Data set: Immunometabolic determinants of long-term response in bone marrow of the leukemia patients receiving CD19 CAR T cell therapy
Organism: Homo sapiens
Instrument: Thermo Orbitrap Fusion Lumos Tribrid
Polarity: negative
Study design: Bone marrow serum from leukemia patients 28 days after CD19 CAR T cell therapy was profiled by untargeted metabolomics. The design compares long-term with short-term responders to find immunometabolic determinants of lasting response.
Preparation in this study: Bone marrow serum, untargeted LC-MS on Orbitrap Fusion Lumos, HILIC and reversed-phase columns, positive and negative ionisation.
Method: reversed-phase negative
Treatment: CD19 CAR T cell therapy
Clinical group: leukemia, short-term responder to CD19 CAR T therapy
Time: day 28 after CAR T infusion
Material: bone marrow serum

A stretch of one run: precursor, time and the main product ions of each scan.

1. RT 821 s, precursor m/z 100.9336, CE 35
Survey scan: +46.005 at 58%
57.034, 3
83.930, 64
100.933, 100

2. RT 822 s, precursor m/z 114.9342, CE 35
97.931, 100
114.933, 55

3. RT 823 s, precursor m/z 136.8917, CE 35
44.998, 100
99.925, 11
136.891, 13

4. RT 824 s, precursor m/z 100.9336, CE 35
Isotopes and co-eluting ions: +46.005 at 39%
57.034, 3
83.930, 65
100.933, 100

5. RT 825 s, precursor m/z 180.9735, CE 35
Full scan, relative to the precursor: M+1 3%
44.998, 76
49.004, 62
68.995, 6
90.904, 16
92.919, 51
92.993, 100
136.983, 39

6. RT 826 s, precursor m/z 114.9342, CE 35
97.931, 100
114.933, 56

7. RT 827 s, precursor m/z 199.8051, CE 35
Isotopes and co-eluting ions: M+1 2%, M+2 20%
93.909, 5
96.941, 6
97.941, 5
98.956, 9
99.925, 29
99.956, 5
109.902, 8
110.910, 4
114.951, 24
115.951, 16
142.946, 5
143.946, 5
162.838, 100
164.835, 89
199.804, 20

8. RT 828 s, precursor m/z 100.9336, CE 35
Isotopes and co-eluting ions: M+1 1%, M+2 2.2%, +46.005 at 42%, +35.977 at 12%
57.034, 4
83.930, 58
100.933, 100

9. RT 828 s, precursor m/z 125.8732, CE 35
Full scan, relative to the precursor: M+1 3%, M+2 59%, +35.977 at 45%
48.958, 38
51.975, 35
55.086, 40
125.872, 100

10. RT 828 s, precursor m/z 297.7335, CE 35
91.912, 6
134.894, 100
136.891, 38

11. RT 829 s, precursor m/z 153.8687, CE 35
102.976, 10
118.899, 13
141.056, 11
153.868, 100

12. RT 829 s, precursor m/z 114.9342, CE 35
97.931, 100
114.933, 55

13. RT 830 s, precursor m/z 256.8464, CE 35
99.925, 7
116.928, 100

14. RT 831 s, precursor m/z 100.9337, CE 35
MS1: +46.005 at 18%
83.930, 66
100.933, 100

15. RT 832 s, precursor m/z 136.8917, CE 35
44.998, 100
99.925, 8
136.891, 11

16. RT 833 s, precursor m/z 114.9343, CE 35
97.931, 100
114.933, 58

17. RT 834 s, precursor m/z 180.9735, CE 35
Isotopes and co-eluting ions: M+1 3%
44.998, 76
49.004, 64
68.995, 5
90.904, 7
92.919, 44
92.993, 100
108.990, 4
136.983, 40

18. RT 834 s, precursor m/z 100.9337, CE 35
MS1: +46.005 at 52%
57.034, 4
83.930, 71
100.933, 100

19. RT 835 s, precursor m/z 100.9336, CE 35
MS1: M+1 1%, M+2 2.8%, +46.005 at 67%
82.868, 18
83.930, 73
84.931, 100

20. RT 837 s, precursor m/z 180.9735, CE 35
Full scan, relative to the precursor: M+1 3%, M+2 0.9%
44.998, 82
49.004, 64
68.995, 5
90.904, 12
92.919, 39
92.993, 100
136.983, 39

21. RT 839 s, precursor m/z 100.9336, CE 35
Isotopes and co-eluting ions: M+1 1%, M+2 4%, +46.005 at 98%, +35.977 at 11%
41.003, 3
57.034, 9
83.930, 67
100.933, 100

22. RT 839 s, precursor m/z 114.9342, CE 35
47.002, 4
68.995, 10
97.931, 100
114.933, 64

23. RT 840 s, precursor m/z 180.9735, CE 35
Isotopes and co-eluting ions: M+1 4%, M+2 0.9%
44.998, 73
49.004, 59
90.904, 7
92.919, 31
92.993, 100
136.983, 38

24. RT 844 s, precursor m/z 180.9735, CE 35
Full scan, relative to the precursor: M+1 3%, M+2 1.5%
44.998, 86
49.004, 63
90.904, 9
92.919, 37
92.993, 100
136.983, 40

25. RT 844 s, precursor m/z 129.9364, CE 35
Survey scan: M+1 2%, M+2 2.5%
40.019, 22
41.998, 17
44.073, 13
44.998, 44
52.978, 11
56.955, 12
61.988, 100
67.972, 11
100.906, 16

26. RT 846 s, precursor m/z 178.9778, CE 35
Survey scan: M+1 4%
44.998, 100
47.008, 26
90.998, 49
134.987, 27

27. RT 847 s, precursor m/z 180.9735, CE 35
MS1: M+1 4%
44.998, 75
49.004, 58
90.904, 7
92.919, 36
92.993, 100
136.983, 38

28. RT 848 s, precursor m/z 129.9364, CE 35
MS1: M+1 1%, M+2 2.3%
44.998, 35
61.988, 100
64.952, 12
76.888, 13
88.040, 24
90.969, 12

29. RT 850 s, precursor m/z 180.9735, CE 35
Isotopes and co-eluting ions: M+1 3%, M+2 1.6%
44.998, 83
49.003, 55
90.904, 8
92.919, 39
92.993, 100
136.983, 41

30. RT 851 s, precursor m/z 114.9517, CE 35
41.998, 5
44.998, 7
47.002, 5
68.995, 11
97.931, 100
114.951, 33

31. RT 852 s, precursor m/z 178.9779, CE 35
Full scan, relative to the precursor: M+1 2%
44.998, 100
47.008, 23
90.998, 45
134.987, 22

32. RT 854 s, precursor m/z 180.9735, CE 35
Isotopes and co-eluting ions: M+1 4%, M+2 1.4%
44.998, 100
49.004, 71
68.995, 4
90.904, 9
92.919, 39
92.993, 99
112.985, 5
136.983, 42

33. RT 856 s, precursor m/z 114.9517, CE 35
41.998, 4
44.998, 7
47.002, 4
68.995, 12
97.931, 100
114.951, 47

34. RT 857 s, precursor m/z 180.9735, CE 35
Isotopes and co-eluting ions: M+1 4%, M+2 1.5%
44.998, 94
49.004, 60
68.995, 5
90.904, 8
92.919, 42
92.993, 100
136.983, 48

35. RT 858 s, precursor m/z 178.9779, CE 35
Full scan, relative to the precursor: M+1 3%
44.998, 100
47.008, 20
90.998, 45
134.987, 26

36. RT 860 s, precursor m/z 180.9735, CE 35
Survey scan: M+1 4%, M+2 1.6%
44.998, 96
49.004, 58
90.904, 10
92.919, 41
92.993, 100
136.983, 43

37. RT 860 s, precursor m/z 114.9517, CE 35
44.998, 9
47.002, 6
68.995, 12
97.931, 100
114.951, 56

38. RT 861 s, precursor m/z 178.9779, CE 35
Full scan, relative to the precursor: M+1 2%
44.998, 100
47.008, 23
90.998, 46
134.987, 25

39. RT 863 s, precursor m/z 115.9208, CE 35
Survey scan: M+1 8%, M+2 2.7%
41.998, 9
99.925, 100
115.920, 45

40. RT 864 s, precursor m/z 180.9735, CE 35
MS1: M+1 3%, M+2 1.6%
44.998, 100
49.004, 62
90.904, 8
92.919, 39
92.993, 90
136.983, 40

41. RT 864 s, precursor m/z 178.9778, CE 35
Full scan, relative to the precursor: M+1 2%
44.998, 100
47.008, 24
90.998, 41
134.987, 23

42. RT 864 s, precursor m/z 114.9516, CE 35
41.998, 6
44.998, 9
47.002, 8
68.995, 14
91.906, 5
97.931, 100
114.951, 74

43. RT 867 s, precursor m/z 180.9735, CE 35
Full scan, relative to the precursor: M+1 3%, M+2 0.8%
44.998, 99
49.004, 56
90.904, 10
92.919, 43
92.993, 100
136.983, 41

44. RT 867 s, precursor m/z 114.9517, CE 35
44.998, 11
47.002, 14
68.995, 12
97.931, 100
114.951, 70

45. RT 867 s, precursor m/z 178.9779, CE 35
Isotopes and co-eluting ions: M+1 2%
44.998, 100
47.008, 23
90.998, 44
94.993, 4
134.987, 22

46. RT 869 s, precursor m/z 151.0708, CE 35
44.998, 16
60.993, 4
72.902, 4
86.051, 41
88.067, 100
106.077, 81
106.993, 5
107.050, 5
127.897, 4
151.070, 12

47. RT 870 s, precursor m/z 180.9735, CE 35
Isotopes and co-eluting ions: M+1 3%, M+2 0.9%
44.998, 100
49.003, 53
68.995, 4
90.904, 10
92.919, 39
92.993, 87
136.983, 40

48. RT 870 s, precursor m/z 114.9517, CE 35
41.998, 5
44.998, 13
47.002, 10
68.995, 13
73.066, 5
97.931, 100
114.951, 76

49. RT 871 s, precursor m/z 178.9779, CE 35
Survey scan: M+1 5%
44.998, 100
47.008, 22
90.924, 4
90.998, 44
134.987, 22

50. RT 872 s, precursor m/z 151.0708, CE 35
44.998, 6
86.051, 36
88.066, 100
106.077, 76
151.070, 12

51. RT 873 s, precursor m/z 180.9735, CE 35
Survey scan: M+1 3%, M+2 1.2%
44.998, 100
49.004, 57
90.904, 9
92.919, 40
92.993, 95
136.983, 36
